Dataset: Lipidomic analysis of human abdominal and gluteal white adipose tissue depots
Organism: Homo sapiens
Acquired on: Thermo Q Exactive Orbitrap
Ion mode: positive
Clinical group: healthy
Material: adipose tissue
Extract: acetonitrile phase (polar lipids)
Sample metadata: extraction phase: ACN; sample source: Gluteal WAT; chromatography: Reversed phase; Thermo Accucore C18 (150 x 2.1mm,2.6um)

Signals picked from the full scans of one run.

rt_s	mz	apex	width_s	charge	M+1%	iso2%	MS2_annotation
371	368.4259	3.7e6	50	1	27	4
374	702.2153	5.3e6	11	1	67	50
379	354.3010	1.9e6	13	2	45	-
379	376.3150	7.4e5	13	2	52	-
382	441.2986	2.4e6	53	1	27	5
387	464.3749	1.1e6	51	1	34	-
390	713.4624	2.5e6	16	-	-	-
390	419.3166	2.0e6	51	1	27	3
390	718.4179	1.9e6	19	-	-	-
390	565.4055	1.6e6	11	1	45	-	Canthaxanthin (Euglenanone), C40H52O2 [M+H]+
390	734.3920	9.8e5	24	1	53	-
390	696.4355	6.2e5	16	1	43	-
390	741.4939	6.1e5	19	-	-	-
393	259.1698	1.9e6	11	1	19	-
393	712.4540	8.9e5	13	-	-	-
393	639.3657	7.5e5	11	1	44	-
395	503.3299	2.3e6	11	-	-	-
395	548.3879	1.0e6	8	-	-	-
395	596.5111	6.0e5	16	1	30	-
403	490.4031	7.4e5	13	1	28	-
409	312.3267	9.5e5	59	1	20	-
411	509.3254	6.2e5	37	1	31	-
414	433.3324	8.5e5	43	1	31	-
416	338.3423	5.2e6	11	1	23	-	C22H44NO+
416	455.3143	9.3e5	35	1	30	-
416	360.3244	7.8e5	11	-	-	-
419	493.3513	2.4e6	35	1	30	5
422	488.3960	3.6e6	35	1	29	17
422	516.4273	2.1e6	40	1	31	6	C29H54O6 [M+NH4]+
430	776.2341	5.5e6	8	1	73	59
430	552.1983	1.9e6	24	1	43	28
430	673.5295	6.2e5	13	1	36	-	SM 32:2;O2, C37H73N2O6P [M+H]+
432	568.4586	1.8e6	11	1	38	-	C33H62NO6+
435	253.1804	9.2e5	11	-	-	-
435	430.9148	6.0e5	285	1	8	-
443	492.4061	2.3e6	40	1	34	6
446	469.3302	5.6e6	37	1	30	5
446	447.3480	3.8e6	43	1	30	-
448	485.3042	1.2e6	37	1	31	8
459	469.3661	1.8e6	11	1	37	-
459	429.3739	1.2e6	11	1	37	-	C29H49O2+
475	483.3457	6.5e5	37	1	33	-
486	540.4276	7.5e5	24	1	36	-
486	490.4032	6.1e5	16	1	30	-
491	516.4272	6.9e6	21	1	32	6	C29H54O6 [M+NH4]+
491	521.3824	5.6e6	19	1	32	6	C29H54O6 [M+Na]+
491	850.2525	5.0e6	11	1	80	69
491	544.4583	3.0e6	16	1	33	7	C31H58O6 [M+NH4]+
491	902.5768	2.9e6	11	1	52	17	PI 38:5, C47H81O13P [M+NH4]+
491	537.3564	1.9e6	16	1	32	6
491	876.5610	1.8e6	11	1	50	-
491	907.5322	6.6e5	11	1	55	-	C47H81O13P [M+Na]+
496	429.3735	9.5e5	16	1	32	-	C29H49O2+
499	626.2166	2.3e6	16	1	55	39
504	675.5448	1.3e7	13	1	41	9	SM 32:1;O2, C37H75N2O6P [M+H]+
504	830.5706	1.4e6	16	1	54	-
504	697.5266	8.2e5	13	1	42	-	C37H75N2NaO6P+
504	678.5080	7.8e5	16	1	39	-	PC 28:0, C36H72NO8P [M+H]+
507	704.5236	3.4e6	19	1	42	9	PC 30:1, C38H74NO8P [M+H]+
507	754.5394	2.0e6	13	1	47	-
510	553.3911	2.1e6	16	1	32	4
510	531.4090	1.6e6	16	1	32	4
512	701.5605	1.7e7	16	1	45	11	SM 34:2;O2, C39H77N2O6P [M+H]+
512	760.5134	1.7e6	11	1	45	10	PS 34:2, C40H74NO10P [M+H]+
512	723.5422	1.1e6	16	1	45	12	C39H77N2NaO6P+
515	955.7586	2.3e6	11	1	62	22
515	950.8035	1.7e6	11	1	66	21
515	933.7767	8.6e5	11	1	57	22
520	730.5394	9.2e6	27	1	46	11	C40H77NO8P+
523	806.5704	5.2e6	24	1	53	15	C46H81NO8P+
526	756.5549	1.6e7	19	1	47	12
526	778.5368	9.5e5	19	1	43	-	C42H78NO8P [M+Na]+
526	786.5285	8.5e5	24	1	47	12	PS 36:3, C42H76NO10P [M+H]+
528	1194.8205	6.4e5	11	1	71	32
534	759.5899	1.8e6	11	1	48	12
534	570.5483	8.4e5	19	1	42	-
539	780.5549	1.2e7	16	1	50	-	PC 36:5, C44H78NO8P [M+H]+
539	782.5695	8.3e6	21	-	-	-
539	802.5367	7.0e5	16	1	44	-	C44H78NO8P [M+Na]+
544	692.5238	6.2e5	16	1	40	-	PC 29:0, C37H74NO8P [M+H]+
547	689.5605	7.9e6	13	1	43	10
547	718.5393	2.1e6	19	1	40	10
547	768.5549	1.4e6	16	1	51	-
552	924.2716	4.6e6	11	1	86	77
558	836.5446	2.5e6	13	1	54	-	PS 40:6, C46H78NO10P [M+H]+
563	904.5916	2.2e7	11	1	52	16
563	744.5544	7.9e6	13	1	44	11	C41H78NO8P [M+H]+
563	909.5466	5.2e6	11	1	51	16
563	740.5596	4.5e6	19	1	47	-	PC O-34:4, C42H78NO7P [M+H]+
563	627.5354	4.3e6	11	1	46	9
563	887.5652	4.1e6	11	1	53	16
563	832.5856	2.5e6	16	1	57	-	PC 40:7, C48H82NO8P [M+H]+
563	931.5286	2.0e6	13	1	55	18
563	770.5692	1.3e6	32	1	50	11	C43H81NO8P+
563	766.5355	9.2e5	11	1	50	-
566	544.4581	1.2e7	13	1	33	7	C31H58O6 [M+NH4]+
566	572.4891	4.7e6	13	1	34	7	TG 30:0, C33H62O6 [M+NH4]+
566	828.5519	1.5e6	13	1	52	-
566	355.2844	7.8e5	19	1	20	-	C21H39O4+
568	806.5700	1.3e7	16	1	52	-	PC 38:6, C46H80NO8P [M+H]+
568	549.4133	8.9e6	16	1	33	6	C31H58O6 [M+Na]+
568	565.3872	2.7e6	13	1	33	9
568	790.5755	2.7e6	19	1	50	-	PC O-38:7, C46H80NO7P [M+H]+
568	569.3820	1.4e6	11	1	35	-
568	547.4002	1.3e6	11	1	34	-
571	762.5288	4.2e6	14	1	43	-	C40H77NO10P+
571	700.2352	2.4e6	11	1	59	45
571	784.5111	7.8e5	14	1	41	-
571	786.5421	6.6e5	24	1	48	-
574	764.5600	8.7e6	16	1	49	-
576	536.1665	7.0e6	14	1	50	32
576	812.5446	4.2e6	14	1	49	14
576	838.5598	1.4e6	14	1	54	-
576	834.5266	7.9e5	14	1	44	-
585	764.5235	1.2e6	11	1	41	-	C43H75NO8P+
585	793.5931	9.2e5	16	-	-	-
585	752.5585	6.7e5	14	-	-	-	C43H78NO7P [M+H]+
587	782.5697	1.8e8	13	1	49	-
587	732.5542	1.3e8	16	1	44	11
587	808.5851	3.2e7	16	1	52	-
587	804.5513	2.7e7	13	1	48	-	C44H80NO8P [M+Na]+
587	706.5386	2.4e7	16	1	41	10	PC 30:0, C38H76NO8P [M+H]+
587	788.5434	2.1e7	11	1	51	10	C42H79NO10P+
587	738.6472	2.0e7	13	1	42	10
587	830.5670	5.3e6	19	1	46	-
587	810.5268	3.8e6	13	1	46	-	C42H78NNaO10P+
587	728.5203	3.6e6	16	1	41	-
587	872.5387	2.5e6	16	1	57	-
587	820.5250	2.1e6	13	1	45	110
587	770.5101	1.4e6	16	1	36	15
587	779.5436	1.4e6	13	2	89	-
587	740.0460	1.3e6	11	1	61	-
587	703.6396	1.2e6	16	1	51	-
587	811.5930	9.8e5	16	1	10	-
587	832.5084	9.7e5	16	1	49	-
587	742.5334	9.0e5	13	-	-	-
587	729.5684	8.8e5	21	-	-	-
587	805.0529	8.1e5	11	-	-	-
587	792.5503	8.0e5	27	-	-	-
587	703.5252	6.5e5	11	1	41	-
587	889.5295	6.5e5	16	1	36	-
590	703.5756	1.8e8	16	1	44	10
590	725.5574	3.3e7	13	1	43	10
590	754.5361	1.8e7	16	1	44	-
590	760.6287	3.4e6	13	1	45	11	C43H87NO7P+
590	793.5506	2.4e6	27	1	36	-
590	748.5280	1.9e6	13	1	48	19	C43H75NO7P+
590	765.0548	1.5e6	11	1	41	15
590	834.6010	1.4e6	19	1	55	14	PC 40:6, C48H84NO8P [M+H]+
590	732.4860	8.1e5	16	-	-	-
590	737.6407	7.1e5	16	-	-	-
590	744.4949	7.0e5	13	1	34	-
590	782.6296	6.8e5	13	1	51	-
590	726.0590	6.7e5	11	-	-	-
590	732.6083	6.6e5	11	-	-	-
593	722.5126	4.1e6	13	1	48	15	C41H73NO7P+
598	729.5919	5.1e6	14	1	46	10	SM 36:2;O2, C41H81N2O6P [M+H]+
598	816.5914	1.4e6	16	1	61	-
598	728.5623	1.1e6	24	-	-	-	C41H78NO7P [M+H]+
598	751.5726	8.5e5	14	1	36	-	C41H81N2O6P [M+Na]+
598	754.5736	7.2e5	19	1	63	-
598	536.5041	7.1e5	11	1	38	-
601	784.5841	9.5e7	16	1	49	13
601	806.5663	1.3e7	16	1	49	-
601	790.5745	6.4e6	14	1	48	-	C46H81NO7P+
601	794.0603	1.7e6	14	2	63	-
601	874.5542	1.6e6	16	1	49	14
601	812.5558	9.0e5	14	1	62	-
601	753.0547	7.2e5	16	2	93	-
601	768.0462	6.2e5	16	-	-	-
603	758.5706	4.9e8	14	1	46	12	C42H81NO8P+
603	780.5511	7.4e7	14	1	46	-	C42H80NNaO8P+
603	848.5387	8.0e6	14	1	46	14
603	781.0527	5.5e6	11	1	20	11
603	796.5247	4.5e6	14	1	39	17	C42H80KNO8P+
603	766.5376	3.4e6	14	1	63	-	C43H77NO8P+
603	769.5602	1.8e6	11	2	108	-
603	865.5292	1.8e6	16	1	48	15
603	916.5272	1.1e6	19	1	49	15
603	838.5094	1.0e6	14	1	61	34
606	740.5244	7.6e6	11	1	48	-	C41H75NO8P+
606	814.5590	3.6e6	14	-	-	-
606	762.5046	9.5e5	14	1	48	-
606	690.5079	8.8e5	14	1	40	-
606	698.5120	7.8e5	14	1	33	-	C39H73NO7P+
609	717.5913	1.6e6	17	1	42	-	SM 35:1;O2, C40H81N2O6P [M+H]+
609	758.6280	9.2e5	25	1	63	-
612	999.2902	3.6e6	11	1	87	52
612	998.2890	3.5e6	11	-	-	-
615	818.6052	1.1e6	30	1	54	-
617	742.5394	3.1e6	27	1	49	-	C41H77NO8P+
617	774.5438	1.6e6	14	1	46	-
620	716.5240	5.4e6	14	1	44	8	C39H75NO8P+
620	748.5292	5.2e6	14	1	46	-
620	810.5997	4.9e6	22	1	49	13
620	770.5108	7.5e5	14	-	-	-
623	792.5904	2.3e7	19	1	51	-	C46H83NO7P+
623	814.5722	3.7e6	16	1	49	-
623	843.5834	2.4e6	16	1	46	15
623	509.5049	7.1e5	14	1	40	-
623	753.6710	6.9e5	16	-	-	-
623	738.5061	6.9e5	14	1	47	-
625	753.6148	1.4e8	16	1	44	11
625	766.5750	8.4e7	13	1	51	-	C44H81NO7P+
625	775.5955	2.0e7	16	1	45	11
625	788.5567	1.3e7	13	1	50	-
625	752.6087	9.3e6	16	-	-	-
625	705.5915	7.9e6	19	1	44	13	SM 34:0;O2, C39H81N2O6P [M+H]+
625	727.5731	1.3e6	16	1	39	-	C39H81N2O6P [M+Na]+
625	856.5437	8.6e5	16	1	43	-
625	804.5288	6.5e5	11	-	-	-
625	782.0776	6.1e5	11	1	46	-
628	716.5600	1.9e7	16	1	42	-	PC O-32:2, C40H78NO7P [M+H]+
628	746.5710	9.5e6	19	1	48	12
628	772.5853	6.9e6	19	1	49	28	C43H82NO8P [M+H]+
628	690.5443	5.4e6	19	1	45	-	C38H77NO7P+
628	738.5424	2.5e6	16	1	42	-
628	840.5751	1.1e6	16	1	43	20
628	768.5529	1.1e6	16	-	-	-
628	712.5266	9.1e5	14	1	40	-	C38H76NNaO7P+
628	794.5680	7.6e5	32	1	61	-
631	720.5550	5.7e6	16	1	42	11	PC 31:0, C39H78NO8P [M+H]+
631	796.5844	2.4e6	14	1	53	28	C45H83NO8P+
633	717.5921	2.8e6	19	1	38	9
633	490.4264	1.8e6	16	1	31	-	alpha-TOCHOPHERYL ACETATE, C31H52O3 [M+NH4]+
633	518.4578	6.8e5	14	1	33	-
636	794.6054	1.7e7	19	1	51	11	PC O-38:5, C46H84NO7P [M+H]+
636	816.5881	2.4e6	19	1	53	-
636	767.5434	9.7e5	11	-	-	-
639	774.2538	1.4e6	13	1	78	70
639	820.6218	6.9e5	19	1	46	-
642	768.5903	5.3e7	16	1	49	-	PC O-36:4, C44H82NO7P [M+H]+
642	832.5443	1.4e6	13	1	44	-
642	711.5679	1.0e6	13	1	37	-
642	794.5099	8.1e5	13	1	64	-
644	742.5758	1.6e8	16	1	47	-
644	764.5564	2.3e7	13	1	46	-	C42H80NO7P [M+Na]+
644	750.5440	2.2e7	13	1	45	12	C43H77NO7P+
644	718.5741	3.9e6	24	1	43	10	PC O-32:1, C40H80NO7P [M+H]+
644	772.5267	2.6e6	13	1	44	-
644	572.4893	2.3e6	16	1	37	9	TG 30:0, C33H62O6 [M+NH4]+
644	577.4447	1.4e6	21	1	38	-
644	692.5592	1.3e6	16	1	42	9	PC O-30:0, C38H78NO7P [M+H]+
644	776.5589	1.1e6	13	1	70	-
647	663.4550	1.5e8	11	1	46	12	Tris(2,4-di-tert-butylphenyl)phosphate, C42H63O4P [M+H]+
647	680.4813	1.0e8	11	1	47	12
647	708.5126	5.1e7	13	1	48	11
647	724.5289	4.8e7	13	1	46	-	C41H75NO7P+
647	685.4364	4.2e7	13	1	45	12
647	790.5617	2.2e7	16	1	47	-
647	701.4106	1.2e7	13	1	47	15
647	746.5107	5.8e6	13	1	44	-
647	694.4969	4.8e6	13	1	51	14
647	723.5112	4.2e6	11	-	-	-
647	812.5420	3.6e6	13	1	44	12
647	726.4637	2.1e6	13	1	47	13
647	768.4951	2.0e6	13	1	43	-
647	834.5236	1.1e6	13	1	74	-
647	736.5447	1.0e6	13	1	43	-
650	610.1853	1.4e7	13	1	59	38
650	780.5906	2.7e6	19	1	57	-	C45H82NO7P [M+H]+
650	674.5129	1.6e6	13	1	39	-
650	722.5297	7.8e5	13	-	-	-
652	770.6053	2.2e7	21	1	46	10
652	834.6015	4.0e6	16	1	54	-	PC 40:6, C48H84NO8P [M+H]+
660	744.5910	3.2e7	16	1	44	11
660	726.5442	8.9e6	16	1	47	11	C41H76NO7P [M+H]+
660	748.5260	1.4e6	13	1	45	-
663	700.5288	2.9e7	13	1	44	11	C39H75NO7P+
663	722.5106	4.7e6	13	-	-	-	C39H74NNaO7P+
663	744.4964	1.5e6	11	1	43	-
666	756.5916	5.1e6	19	1	47	-	C43H83NO7P+
666	778.5719	8.3e5	19	1	53	-
668	1072.3088	3.0e6	13	1	96	93
668	738.5443	2.5e6	16	1	55	-
668	792.5539	1.5e6	11	1	55	-
668	795.5732	1.5e6	13	2	86	-
668	730.5752	1.3e6	21	1	41	-	C41H81NO7P+
671	760.5865	3.6e8	16	1	46	12	C42H82NO8P [M+H]+
671	782.5671	5.4e7	16	1	49	-	C42H82NNaO8P+
671	850.5545	7.1e6	13	1	47	13
671	783.0686	3.9e6	11	1	17	-
671	798.5406	2.9e6	16	1	53	18
671	796.6198	1.7e6	19	1	50	11
671	867.5454	1.5e6	16	1	41	12
671	771.5748	1.4e6	13	2	98	-
671	918.5415	1.1e6	16	1	48	12
671	840.5258	8.0e5	19	1	71	47
674	810.6009	7.2e7	16	1	51	17	C46H84NO8P [M+H]+
674	832.5829	9.6e6	16	1	53	-
674	807.5753	1.5e6	16	2	86	-
674	900.5713	1.2e6	16	1	54	-
674	704.5570	9.8e5	13	1	48	-
674	770.0611	7.2e5	13	-	-	-
676	734.5711	4.6e7	16	1	47	11
676	537.3958	9.5e6	13	1	32	4
676	756.5532	6.1e6	16	1	42	-
676	532.4405	5.9e6	13	1	33	6
676	836.6163	2.5e6	27	1	54	-
676	515.4137	2.2e6	13	-	-	-
676	560.4718	1.7e6	13	1	38	-
676	553.3700	1.6e6	13	1	27	9
676	824.5366	9.0e5	11	1	42	-
676	772.5231	6.7e5	16	1	48	-
682	731.6079	1.4e7	19	1	47	11	SM 36:1;O2, C41H83N2O6P [M+H]+
682	538.5204	1.2e6	13	1	39	-
682	560.5025	1.2e6	14	1	34	-
684	744.5554	3.8e6	16	1	48	-
684	753.5889	1.5e6	19	1	52	13	C41H83N2NaO6P+
684	746.5691	1.4e6	19	1	50	-
687	714.5452	1.4e6	16	1	44	-	C40H77NO7P+
690	718.5398	7.9e6	13	1	44	11	C39H77NO8P+
690	757.6237	4.7e6	16	1	48	12	C43H86N2O6P+
690	876.5705	3.6e6	13	1	52	16
690	738.5443	2.0e6	13	1	44	-	C42H77NO7P+
690	786.6778	1.2e6	16	1	42	-
690	740.5217	1.1e6	13	1	47	-
690	779.6060	8.1e5	16	-	-	-
692	786.6019	1.9e8	16	1	48	14	C44H85NO8P+
692	808.5828	3.3e7	16	1	50	-
692	768.5558	2.7e7	11	1	48	14
692	790.5351	4.1e6	11	1	44	11
692	824.5580	1.6e6	13	1	50	22	C44H84KNO8P+
692	809.0839	1.5e6	11	1	20	-
692	812.5175	1.2e6	13	1	47	-
692	893.5625	8.3e5	16	1	44	-
692	794.5687	7.6e5	13	-	-	-
692	797.5887	6.2e5	16	2	75	-
698	748.5864	2.6e6	21	1	50	13	PC 33:0, C41H82NO8P [M+H]+
703	752.5602	2.2e6	16	1	43	-
708	744.5571	1.2e7	13	1	46	-
708	776.5598	2.3e6	11	1	53	-	C45H79NO7P+
708	766.5370	2.0e6	13	1	45	-	C41H78NNaO8P+
708	848.2726	1.2e6	11	1	76	67
708	714.5449	9.4e5	13	-	-	-	C40H77NO7P+
708	788.5187	7.8e5	13	1	45	-
711	812.6168	9.1e6	18	1	50	14	PC 38:3, C46H86NO8P [M+H]+
711	834.5990	8.7e5	18	1	51	-
714	744.5915	4.6e7	21	1	46	-
714	794.6066	6.9e6	19	1	49	-	PC O-38:5, C46H84NO7P [M+H]+
714	766.5735	5.1e6	19	1	49	-
716	684.2047	1.8e7	11	1	64	50
716	537.5367	9.4e6	16	1	38	7
716	559.5186	5.3e6	16	1	38	8
716	774.6017	3.5e6	42	1	50	-
716	582.5945	1.8e6	16	1	39	7
722	718.5763	9.2e6	21	1	45	-	PC O-32:1, C40H80NO7P [M+H]+
724	772.6208	6.4e6	21	1	47	8
724	740.5589	9.3e5	24	1	45	-
727	1147.3301	2.8e6	11	1	99	66
727	1146.3293	2.3e6	11	-	-	-
727	770.5719	1.0e6	16	1	59	-	C43H81NO8P+
730	728.5606	4.2e6	16	1	47	13	C41H79NO7P+
730	750.5425	7.9e5	16	1	46	-	C41H78NNaO7P+
730	615.4974	7.0e5	13	-	-	-
732	770.6066	1.3e7	21	1	49	-
732	746.6060	1.2e7	19	1	46	11
732	702.5447	1.1e7	13	1	42	11	C39H77NO7P+
732	679.4322	2.6e6	11	1	43	-
732	724.5268	2.0e6	13	1	42	10
732	589.4815	1.2e6	13	1	36	-
732	745.6240	1.2e6	13	-	-	-	C42H86N2O6P+
732	793.5918	1.0e6	13	-	-	-
732	838.6332	8.5e5	16	1	50	14
732	724.4907	8.2e5	13	1	44	-
732	717.3879	8.0e5	11	1	42	-
735	752.5601	2.2e7	13	1	47	13
735	774.5421	3.8e6	13	1	46	14	C43H78NNaO7P+
735	796.6217	2.2e6	32	1	49	20
735	796.5238	1.5e6	13	1	50	-
735	778.5754	1.4e6	13	1	51	-	C45H80NO7P [M+H]+
735	800.6169	9.0e5	19	1	50	-	C45H87NO8P+
738	436.3433	1.2e6	377	1	28	-
738	758.6072	1.2e6	38	1	49	-	C43H84NO7P [M+H]+
743	720.5910	1.8e6	27	1	45	12	PC O-32:0, C40H82NO7P [M+H]+
748	814.6333	1.1e6	52	-	-	-	PC 38:2, C46H88NO8P [M+H]+
748	615.4978	8.6e5	14	1	39	-
748	610.5423	7.8e5	16	1	41	-
751	728.5608	9.7e6	14	1	45	11	C41H79NO7P+
751	624.2379	6.9e6	14	1	60	40
751	750.5426	1.9e6	14	1	45	-	C41H78NNaO7P+
751	772.5221	7.3e5	14	1	51	-
757	811.6694	7.1e6	22	1	54	15	SM 42:3;O2, C47H91N2O6P [M+H]+
757	833.6517	7.7e5	22	1	48	13	C47H91N2O6P [M+Na]+
762	788.6178	5.1e7	19	1	49	13	C44H87NO8P+
762	810.5997	5.0e6	22	1	48	-	C44H86NNaO8P+
762	942.6965	1.1e6	14	1	63	-
770	762.6022	4.0e6	22	1	44	11	PC 34:0, C42H84NO8P [M+H]+
770	754.5767	1.4e6	16	1	51	-	C43H81NO7P+
770	384.2083	9.3e5	476	-	-	-
773	785.5867	1.3e6	16	-	-	-
773	922.2929	9.5e5	11	1	85	72
778	759.6396	1.3e7	19	1	47	12	SM 38:1;O2, C43H87N2O6P [M+H]+
778	746.5721	7.6e6	14	1	45	12
778	781.6216	1.5e6	16	1	49	12	C43H87N2O6P [M+Na]+
778	768.5535	1.4e6	14	1	47	11	C41H80NNaO8P+
778	807.6367	1.3e6	19	1	47	13	C45H89N2NaO6P+
778	790.5350	6.4e5	11	1	42	-
781	785.6549	1.1e7	19	1	50	14	SM 40:2;O2, C45H89N2O6P [M+H]+
781	918.6969	6.7e5	11	1	61	-
